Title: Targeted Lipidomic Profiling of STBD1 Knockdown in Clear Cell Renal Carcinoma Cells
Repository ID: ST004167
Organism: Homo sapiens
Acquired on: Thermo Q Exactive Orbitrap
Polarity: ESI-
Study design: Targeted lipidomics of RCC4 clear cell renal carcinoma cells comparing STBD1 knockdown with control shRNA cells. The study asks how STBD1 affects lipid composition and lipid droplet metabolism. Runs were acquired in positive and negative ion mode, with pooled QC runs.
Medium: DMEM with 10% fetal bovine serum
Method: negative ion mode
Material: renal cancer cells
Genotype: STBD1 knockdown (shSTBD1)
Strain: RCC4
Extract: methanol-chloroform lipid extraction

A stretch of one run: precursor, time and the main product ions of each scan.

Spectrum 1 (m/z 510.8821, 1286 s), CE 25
(102.9552 100), (97.4781 86), (215.3454 53), (244.0996 48)

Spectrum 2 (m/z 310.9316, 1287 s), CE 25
(174.9553 100), (146.9603 10), (156.1255 5)

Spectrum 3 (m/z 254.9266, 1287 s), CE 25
(186.9405 100), (78.9570 15), (254.9260 11), (218.1560 7)

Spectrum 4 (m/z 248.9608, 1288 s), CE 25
(112.9843 100)

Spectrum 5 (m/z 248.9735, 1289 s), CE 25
(248.9732 100), (112.9845 1)

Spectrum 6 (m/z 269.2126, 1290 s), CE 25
(269.2123 100), (174.0906 13), (147.8103 11), (119.0279 11)

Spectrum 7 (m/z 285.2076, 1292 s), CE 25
(285.2066 100), (164.7472 35), (206.6836 33), (98.1648 31)

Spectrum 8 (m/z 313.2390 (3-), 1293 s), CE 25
(313.2390 100), (75.0065 81), (97.4757 46), (244.8963 41), (114.9346 35),
(176.9103 35), (292.9880 31), (248.9742 31), (171.4020 27), (138.9700 27),
(244.1462 26), (146.3438 25), (80.2199 21)

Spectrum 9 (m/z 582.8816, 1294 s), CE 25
(242.9430 100), (174.9556 83), (229.1234 41), (301.0344 39), (296.2310 39),
(138.0680 38), (579.3405 34), (283.0066 34)

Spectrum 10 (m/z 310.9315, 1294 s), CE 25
(174.9554 100), (146.9601 9), (284.0692 6)

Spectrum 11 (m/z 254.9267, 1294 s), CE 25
(186.9402 100), (78.9570 17)

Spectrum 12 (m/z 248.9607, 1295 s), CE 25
(112.9844 100)

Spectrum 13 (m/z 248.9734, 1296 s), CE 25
(248.9731 100), (112.9844 1)

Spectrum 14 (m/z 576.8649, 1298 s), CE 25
(304.9138 100), (97.4777 80), (174.9558 45), (76.6567 36), (103.3347 36),
(266.2526 31)

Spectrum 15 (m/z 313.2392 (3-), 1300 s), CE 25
(75.0065 100), (313.2383 95), (244.8965 93), (97.4790 71), (248.9735 67),
(114.9347 49), (763.5721 47), (269.7843 35), (124.3392 33), (895.4473 33),
(160.6464 30), (309.4845 29), (155.9973 29), (173.4682 29), (119.2089 27),
(96.6971 24)

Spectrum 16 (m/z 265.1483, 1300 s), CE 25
(265.1483 100), (97.4805 21), (186.1414 12), (86.5097 12)

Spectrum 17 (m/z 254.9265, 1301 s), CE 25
(186.9400 100), (78.9573 13), (112.9839 10), (79.9367 8)

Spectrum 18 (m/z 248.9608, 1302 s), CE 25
(112.9842 100)

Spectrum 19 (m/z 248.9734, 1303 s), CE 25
(248.9731 100), (112.9844 1)

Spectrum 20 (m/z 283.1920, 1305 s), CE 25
(283.2642 100), (283.1670 49), (283.1949 47), (283.2279 42)

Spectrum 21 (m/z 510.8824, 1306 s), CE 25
(97.4776 100), (346.7266 64), (75.9645 57)

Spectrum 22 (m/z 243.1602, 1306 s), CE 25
(174.9556 100), (162.8386 84), (243.1608 47), (146.9602 26), (164.8354 25),
(225.1490 19), (198.8101 14), (181.1599 12), (122.8928 9)

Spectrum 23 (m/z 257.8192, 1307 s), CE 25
(221.8418 100), (219.8448 52), (109.0812 28)

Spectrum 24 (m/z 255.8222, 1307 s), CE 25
(219.8454 100), (97.4791 22), (128.5323 15), (85.7894 15), (161.1149 15),
(85.3811 14)

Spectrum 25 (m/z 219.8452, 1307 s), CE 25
(219.8452 100), (160.8415 9), (122.0346 6), (128.0795 5)

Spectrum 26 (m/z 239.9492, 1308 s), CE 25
(183.9125 100), (181.8980 33), (173.6705 26), (135.6284 25), (191.2862 25),
(113.8033 23), (110.8364 22), (103.9516 22), (176.2964 22)

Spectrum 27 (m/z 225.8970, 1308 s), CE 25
(97.4791 100), (123.9015 29), (104.7267 28), (200.6250 27), (149.7399 27),
(75.0287 25), (79.0366 24)

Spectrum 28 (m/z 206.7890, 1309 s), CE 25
(162.9818 100), (206.7878 15)

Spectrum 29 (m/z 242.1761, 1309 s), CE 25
(174.9555 100), (242.1762 85), (146.9599 35), (181.1577 19), (141.1091 13)

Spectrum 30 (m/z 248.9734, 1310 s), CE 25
(248.9731 100), (112.9843 1)

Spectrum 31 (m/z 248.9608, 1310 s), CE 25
(112.9844 100)

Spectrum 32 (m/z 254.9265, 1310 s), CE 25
(186.9405 100), (78.9569 13)

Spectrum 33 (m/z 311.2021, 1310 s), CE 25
(174.9552 100), (146.9600 17), (88.0456 6), (134.8622 6), (263.0591 5)

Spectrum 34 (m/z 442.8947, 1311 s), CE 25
(102.9553 100), (97.4755 53), (97.4811 43), (180.3010 38), (122.5209 33),
(114.2662 32), (288.7965 32), (237.2194 32), (120.5357 30), (226.5628 30),
(108.2050 30), (168.2422 29), (91.8461 28)

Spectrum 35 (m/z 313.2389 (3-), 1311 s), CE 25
(75.0065 100), (313.2377 100), (578.7448 97), (114.9347 58), (248.9724 50),
(244.8970 43), (461.7445 29), (97.4810 28), (194.1250 27), (191.5448 25),
(131.8788 25), (89.1681 25), (201.8118 24), (211.9862 24)

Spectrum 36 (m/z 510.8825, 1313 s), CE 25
(102.9550 100), (238.9313 66), (120.8972 35), (306.9198 34), (83.0649 29),
(123.0835 29), (136.1742 28), (449.1199 27), (445.9574 26), (446.0391 25)

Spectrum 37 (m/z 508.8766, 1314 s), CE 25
(304.9134 100), (97.4795 69), (174.9554 47), (196.6461 38), (492.2478 33)

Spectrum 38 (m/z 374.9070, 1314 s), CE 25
(102.9552 100), (97.4797 76), (97.4741 28), (160.5191 26), (225.6226 24),
(86.1025 22), (82.9133 22)

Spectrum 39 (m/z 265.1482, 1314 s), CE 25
(265.1480 100), (97.4802 18), (130.7400 12), (147.3410 12)

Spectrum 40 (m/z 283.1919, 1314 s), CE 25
(283.1930 100), (95.9350 35), (169.0168 32)

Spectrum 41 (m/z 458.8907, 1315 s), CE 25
(254.9248 100), (431.0234 43), (377.9666 42), (97.4773 41), (100.4536 37),
(109.2331 34), (90.6925 33), (193.6109 33), (225.6674 31)

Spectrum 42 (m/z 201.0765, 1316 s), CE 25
(139.1120 100), (201.0764 67), (183.1020 42), (75.0068 40), (97.0278 34),
(139.0750 32), (130.1612 24), (113.0927 19)

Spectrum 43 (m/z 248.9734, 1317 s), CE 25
(248.9731 100), (112.9843 1)

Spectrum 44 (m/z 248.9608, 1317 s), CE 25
(112.9844 100)

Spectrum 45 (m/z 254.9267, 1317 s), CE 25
(186.9400 100), (78.9572 16)

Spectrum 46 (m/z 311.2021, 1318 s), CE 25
(174.9554 100), (311.1979 55), (97.4775 10), (291.3874 7), (110.1808 7),
(135.0509 7)

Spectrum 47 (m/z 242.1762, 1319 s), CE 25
(242.1744 100), (174.9555 98), (146.9604 47), (114.9892 13), (142.0013 12)

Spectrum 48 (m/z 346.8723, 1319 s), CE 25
(248.9733 100), (97.4777 57), (232.4259 27), (86.5903 25), (274.8299 25),
(97.1768 24), (172.2704 24), (87.8737 24)

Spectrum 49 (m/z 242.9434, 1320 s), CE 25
(174.9554 100), (146.9602 35), (225.1505 4)

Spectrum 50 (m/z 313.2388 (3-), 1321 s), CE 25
(313.2377 100), (75.0065 86), (244.8972 71), (97.4777 70), (248.9733 42),
(114.9343 41), (208.9428 31), (216.2441 28), (212.0067 27), (99.6886 26),
(395.6203 26), (607.4470 26), (165.8899 25), (112.5071 24)

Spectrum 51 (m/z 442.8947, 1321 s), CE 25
(102.9550 100), (97.4767 61), (89.8456 45), (120.8103 43), (188.6442 41),
(173.5252 40)
